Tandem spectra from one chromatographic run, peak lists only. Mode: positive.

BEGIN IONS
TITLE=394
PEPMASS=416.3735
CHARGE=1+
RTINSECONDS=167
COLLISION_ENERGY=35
328.2423 9
369.9778 16
371.0848 100
374.9782 24
376.1281 7
395.8739 6
397.9352 10
END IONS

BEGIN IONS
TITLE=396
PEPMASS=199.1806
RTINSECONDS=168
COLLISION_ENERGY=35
100.1326 21
117.1175 7
126.9283 4
157.9633 100
181.0615 17
END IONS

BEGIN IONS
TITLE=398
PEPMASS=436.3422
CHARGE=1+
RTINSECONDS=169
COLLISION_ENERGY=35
390.3700 21
391.0702 100
392.0557 7
END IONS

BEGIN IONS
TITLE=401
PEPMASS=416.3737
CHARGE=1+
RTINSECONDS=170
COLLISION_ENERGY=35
370.0377 14
370.9544 100
371.7440 6
375.3312 20
392.3671 6
398.1190 5
399.0130 6
END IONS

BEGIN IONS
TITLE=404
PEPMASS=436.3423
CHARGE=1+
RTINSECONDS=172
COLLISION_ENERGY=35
390.9381 100
392.1088 9
END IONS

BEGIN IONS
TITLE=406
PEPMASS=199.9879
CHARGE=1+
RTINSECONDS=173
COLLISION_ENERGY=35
155.0126 32
159.1846 13
159.9165 100
177.8144 4
182.9363 26
185.8025 9
END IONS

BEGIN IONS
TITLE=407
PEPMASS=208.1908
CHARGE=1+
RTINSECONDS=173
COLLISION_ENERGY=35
138.1277 12
146.1523 11
151.1979 18
162.0221 13
167.1116 100
173.0612 4
180.2000 25
184.9469 25
189.9498 21
191.0906 9
193.2192 11
196.0511 7
END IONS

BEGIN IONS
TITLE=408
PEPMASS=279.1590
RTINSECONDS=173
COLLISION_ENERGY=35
149.0888 21
167.1585 8
193.1320 5
201.0660 17
204.8889 100
235.1129 5
237.9947 17
251.0571 4
260.9167 11
264.1454 4
END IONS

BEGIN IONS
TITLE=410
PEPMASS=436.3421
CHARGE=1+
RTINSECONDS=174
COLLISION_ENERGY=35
391.1134 100
392.1118 10
END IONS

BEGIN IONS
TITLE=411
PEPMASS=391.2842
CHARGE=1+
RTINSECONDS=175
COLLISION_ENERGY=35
149.1359 100
167.0299 25
279.0633 28
END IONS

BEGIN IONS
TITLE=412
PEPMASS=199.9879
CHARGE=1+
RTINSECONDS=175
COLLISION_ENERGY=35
155.0679 26
159.0015 6
159.9912 100
183.0082 20
185.7882 5
END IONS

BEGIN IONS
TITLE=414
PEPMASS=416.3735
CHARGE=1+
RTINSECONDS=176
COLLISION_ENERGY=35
351.3467 5
355.9873 6
370.0473 55
371.0310 100
371.8614 6
379.9205 6
388.0186 10
397.9649 6
398.8928 14
END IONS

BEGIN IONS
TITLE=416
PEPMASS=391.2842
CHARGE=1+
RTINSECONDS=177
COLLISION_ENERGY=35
149.0812 100
150.1538 4
167.0674 19
260.0870 6
278.9662 38
END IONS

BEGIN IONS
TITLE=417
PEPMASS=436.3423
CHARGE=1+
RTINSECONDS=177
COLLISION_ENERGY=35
391.0083 100
END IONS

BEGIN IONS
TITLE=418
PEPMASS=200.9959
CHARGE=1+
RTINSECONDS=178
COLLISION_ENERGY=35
155.0253 25
159.9118 100
182.9891 19
185.8094 5
END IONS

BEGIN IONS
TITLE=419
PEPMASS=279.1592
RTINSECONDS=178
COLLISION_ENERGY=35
149.1096 26
167.0771 8
201.1635 17
204.8688 100
221.1302 6
234.9111 4
237.9445 19
261.1088 11
END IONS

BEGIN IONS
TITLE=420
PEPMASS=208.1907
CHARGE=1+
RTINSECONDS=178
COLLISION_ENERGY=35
133.1130 4
138.1082 10
145.9995 5
149.1234 4
152.2009 8
161.9992 6
167.0411 100
177.2050 4
180.0695 10
184.9362 18
188.0766 7
190.0501 17
191.1721 11
192.8889 7
195.9543 8
END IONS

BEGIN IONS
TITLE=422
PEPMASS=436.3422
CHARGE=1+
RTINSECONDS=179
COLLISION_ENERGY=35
390.3571 19
391.0946 100
392.1574 10
END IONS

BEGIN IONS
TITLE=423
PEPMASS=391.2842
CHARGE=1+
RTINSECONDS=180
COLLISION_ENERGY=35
149.1076 100
167.0851 30
259.9295 6
279.0298 46
END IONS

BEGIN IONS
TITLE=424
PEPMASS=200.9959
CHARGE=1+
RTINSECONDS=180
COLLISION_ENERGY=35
154.9710 30
159.1314 9
159.9896 100
182.9368 21
185.8744 6
END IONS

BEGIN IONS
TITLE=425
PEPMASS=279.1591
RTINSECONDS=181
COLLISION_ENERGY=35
149.0611 29
166.9014 12
201.1576 22
204.9456 100
221.2154 8
223.1558 7
233.1406 5
237.8020 24
261.1216 12
END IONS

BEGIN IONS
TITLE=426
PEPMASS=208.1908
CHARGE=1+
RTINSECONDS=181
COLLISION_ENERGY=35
138.1363 13
151.1442 10
152.1320 9
162.0125 10
163.1105 6
166.0389 9
167.0665 100
180.0836 18
185.0355 24
190.0081 24
191.0878 14
192.1737 8
193.0286 6
198.9118 4
END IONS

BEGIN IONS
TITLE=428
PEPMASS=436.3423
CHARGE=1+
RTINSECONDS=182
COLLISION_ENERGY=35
390.9194 100
392.0540 7
END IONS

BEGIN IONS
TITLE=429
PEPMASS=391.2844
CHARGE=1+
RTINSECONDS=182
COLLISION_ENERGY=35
149.0040 100
166.9547 21
259.9438 6
279.0460 34
END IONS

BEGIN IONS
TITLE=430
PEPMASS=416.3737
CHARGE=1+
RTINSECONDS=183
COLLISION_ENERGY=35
276.1056 4
370.2003 12
370.9192 100
374.9231 15
394.0763 6
397.7817 16
398.9163 6
401.8133 8
END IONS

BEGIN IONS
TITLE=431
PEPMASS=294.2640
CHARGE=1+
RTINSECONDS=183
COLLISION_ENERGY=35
249.0358 100
251.0535 4
253.0670 11
276.0368 9
277.0055 5
END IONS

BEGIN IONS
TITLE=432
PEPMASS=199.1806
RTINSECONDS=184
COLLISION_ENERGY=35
100.1050 24
117.1026 8
153.1752 8
157.9560 100
180.9747 24
184.0930 4
END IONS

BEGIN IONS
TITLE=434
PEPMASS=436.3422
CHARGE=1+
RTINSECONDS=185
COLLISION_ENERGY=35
390.3946 28
391.0776 100
392.0979 9
END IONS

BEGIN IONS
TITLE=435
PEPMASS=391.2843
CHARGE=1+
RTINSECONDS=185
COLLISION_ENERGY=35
149.0939 100
167.0443 21
278.9503 33
END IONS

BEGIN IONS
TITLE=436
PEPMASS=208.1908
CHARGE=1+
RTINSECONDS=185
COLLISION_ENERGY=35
133.0655 5
134.0783 6
138.0846 12
148.1557 4
152.1265 10
161.9622 5
166.0558 9
167.0430 100
168.0668 5
180.0779 16
184.9860 19
190.1117 15
193.2310 5
END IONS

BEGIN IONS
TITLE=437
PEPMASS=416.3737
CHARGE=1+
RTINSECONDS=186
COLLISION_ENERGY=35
216.2657 4
329.2419 5
355.9788 5
370.0755 29
371.1068 100
374.7264 6
379.7849 9
386.1769 4
392.9883 9
397.8731 19
399.0898 7
END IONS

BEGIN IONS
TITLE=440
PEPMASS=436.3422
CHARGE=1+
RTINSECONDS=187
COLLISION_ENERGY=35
390.9458 100
392.0784 8
END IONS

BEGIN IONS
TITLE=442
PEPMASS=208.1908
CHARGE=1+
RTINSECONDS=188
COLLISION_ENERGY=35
88.8725 8
90.0225 6
131.1075 5
134.1761 7
138.0838 20
152.1184 24
162.0143 19
167.0605 100
173.1131 5
179.8885 30
180.9778 5
184.9890 54
190.0568 20
191.1308 14
192.1347 7
193.0162 9
196.1835 5
199.9170 11
END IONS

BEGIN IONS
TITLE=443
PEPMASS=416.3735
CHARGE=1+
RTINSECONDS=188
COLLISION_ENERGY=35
270.0193 6
312.1938 6
335.9027 6
344.6882 6
356.3486 6
370.1222 59
371.1303 100
375.4074 15
379.1894 7
389.8404 5
392.9924 5
398.0539 7
398.7555 9
399.4008 7
END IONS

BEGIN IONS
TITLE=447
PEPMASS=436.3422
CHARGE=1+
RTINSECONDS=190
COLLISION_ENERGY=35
390.2693 11
391.0456 100
END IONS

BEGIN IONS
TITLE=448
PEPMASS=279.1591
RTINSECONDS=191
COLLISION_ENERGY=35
149.1354 26
167.0593 11
201.1054 22
204.9355 100
221.1280 4
237.9698 25
261.0577 12
END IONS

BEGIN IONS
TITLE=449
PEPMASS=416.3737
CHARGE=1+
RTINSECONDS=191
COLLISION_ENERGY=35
309.8286 7
336.0662 5
342.0303 4
344.0337 7
353.1945 9
355.9846 9
369.8047 11
370.9967 100
372.9583 6
374.9383 33
375.8321 7
392.7731 7
399.0373 10
END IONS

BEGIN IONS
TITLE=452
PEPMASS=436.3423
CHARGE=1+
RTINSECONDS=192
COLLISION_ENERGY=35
390.3133 16
391.0448 100
392.0472 8
END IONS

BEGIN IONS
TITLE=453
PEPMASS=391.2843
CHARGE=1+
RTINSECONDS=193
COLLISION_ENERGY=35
149.0834 100
167.0014 24
278.2997 8
279.1365 31
END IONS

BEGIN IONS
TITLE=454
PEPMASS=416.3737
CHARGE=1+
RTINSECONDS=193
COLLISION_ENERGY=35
147.1554 6
255.3200 5
310.2026 11
311.1185 5
335.7498 6
343.9950 12
357.1598 5
369.8861 56
371.1505 100
373.1784 6
374.8532 18
380.7222 8
387.7891 9
391.2635 5
397.7288 7
398.7533 27
401.1312 8
402.3389 17
END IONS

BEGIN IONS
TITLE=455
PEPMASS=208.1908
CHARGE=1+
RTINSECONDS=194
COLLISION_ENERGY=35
138.1723 10
163.1047 4
166.9157 100
179.9855 15
181.1226 4
184.9613 23
190.0231 18
191.1536 6
192.9669 11
END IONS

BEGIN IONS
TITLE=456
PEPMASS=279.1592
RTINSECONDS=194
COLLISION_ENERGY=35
149.1160 23
167.0300 10
201.0346 16
204.8968 100
221.0932 6
235.0137 6
237.8900 20
261.0962 11
END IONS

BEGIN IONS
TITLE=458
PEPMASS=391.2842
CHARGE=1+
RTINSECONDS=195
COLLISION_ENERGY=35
149.0119 100
150.1176 4
167.0191 24
278.2809 5
278.9993 37
END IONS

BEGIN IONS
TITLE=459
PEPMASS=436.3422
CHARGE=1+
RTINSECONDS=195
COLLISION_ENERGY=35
390.9385 100
END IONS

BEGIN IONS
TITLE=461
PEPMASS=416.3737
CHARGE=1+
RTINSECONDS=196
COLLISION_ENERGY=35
359.9298 6
370.9944 100
372.9525 5
374.1353 5
375.0860 16
387.9918 11
397.7992 15
399.2194 8
406.9705 8
END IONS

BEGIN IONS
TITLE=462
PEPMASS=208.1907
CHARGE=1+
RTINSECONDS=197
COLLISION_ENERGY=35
138.0353 14
162.1175 6
167.0106 100
180.0320 10
184.8700 23
190.2298 26
193.0817 9
END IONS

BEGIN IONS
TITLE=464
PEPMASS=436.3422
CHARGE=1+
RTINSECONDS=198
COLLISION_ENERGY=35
390.4104 21
391.0691 100
391.9845 7
END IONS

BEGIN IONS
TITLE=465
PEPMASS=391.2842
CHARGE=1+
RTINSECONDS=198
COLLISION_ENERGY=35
149.0155 100
166.9944 20
260.0295 11
260.8923 7
279.0519 33
END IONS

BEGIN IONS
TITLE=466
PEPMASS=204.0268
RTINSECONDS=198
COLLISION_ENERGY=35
163.0854 100
180.9385 27
END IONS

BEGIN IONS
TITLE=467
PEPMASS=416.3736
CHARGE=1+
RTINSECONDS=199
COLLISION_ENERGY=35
232.1147 6
259.0932 5
279.2890 5
326.8146 8
329.1002 5
354.6791 4
356.1283 6
357.0387 4
370.1219 23
371.0979 100
375.1207 16
385.9646 6
387.7675 7
398.8290 11
END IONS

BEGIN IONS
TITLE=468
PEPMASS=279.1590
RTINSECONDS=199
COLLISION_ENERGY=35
149.0774 21
167.0965 8
201.1559 13
204.9189 100
237.8279 23
261.0875 12
END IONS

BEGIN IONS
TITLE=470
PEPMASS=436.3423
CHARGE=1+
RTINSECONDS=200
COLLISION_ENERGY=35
390.4243 26
391.0562 100
392.0486 10
END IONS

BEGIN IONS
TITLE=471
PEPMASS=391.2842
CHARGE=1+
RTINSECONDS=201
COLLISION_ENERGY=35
149.1176 100
167.0619 22
278.9150 48
END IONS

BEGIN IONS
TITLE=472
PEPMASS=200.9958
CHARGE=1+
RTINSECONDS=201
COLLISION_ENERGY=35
155.0634 40
159.1774 12
160.0456 100
182.9671 29
185.8374 5
END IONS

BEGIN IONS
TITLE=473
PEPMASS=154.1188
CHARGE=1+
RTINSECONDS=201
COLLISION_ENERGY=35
68.9472 6
71.0731 14
91.0696 5
95.1053 5
95.9979 13
110.0685 49
125.9363 28
135.9538 100
142.8987 18
END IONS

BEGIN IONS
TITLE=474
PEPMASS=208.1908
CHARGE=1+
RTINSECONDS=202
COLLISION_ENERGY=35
108.1331 4
134.0549 5
138.1107 6
143.1830 6
146.0593 9
152.0851 8
162.1438 8
166.9412 100
179.9957 20
184.9652 29
187.1437 11
187.9869 4
190.0766 19
191.1531 15
191.9606 5
192.9435 9
END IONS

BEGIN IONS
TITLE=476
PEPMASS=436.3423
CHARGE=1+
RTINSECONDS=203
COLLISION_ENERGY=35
390.3976 21
391.0528 100
391.8979 10
END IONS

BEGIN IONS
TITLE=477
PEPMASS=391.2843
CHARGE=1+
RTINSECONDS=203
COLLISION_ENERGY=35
149.0996 100
167.0699 17
278.9503 38
END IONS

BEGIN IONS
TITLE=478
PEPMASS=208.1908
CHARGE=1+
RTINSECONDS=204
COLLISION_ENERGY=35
133.0334 9
138.1655 8
146.0897 6
162.0587 5
164.9297 9
166.9877 100
167.9423 4
180.0603 20
184.9046 19
190.0249 27
191.1138 7
193.0062 10
END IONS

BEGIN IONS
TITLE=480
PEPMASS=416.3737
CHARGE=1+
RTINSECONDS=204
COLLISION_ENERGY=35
301.8418 9
311.2976 5
313.3057 4
337.0398 6
343.1636 9
356.8762 8
369.0993 4
370.2591 26
371.0923 100
374.9272 10
375.9693 11
392.6782 6
393.4289 8
398.7417 5
401.6654 4
END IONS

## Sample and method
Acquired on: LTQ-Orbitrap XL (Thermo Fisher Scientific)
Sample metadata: blank or medium control
Project: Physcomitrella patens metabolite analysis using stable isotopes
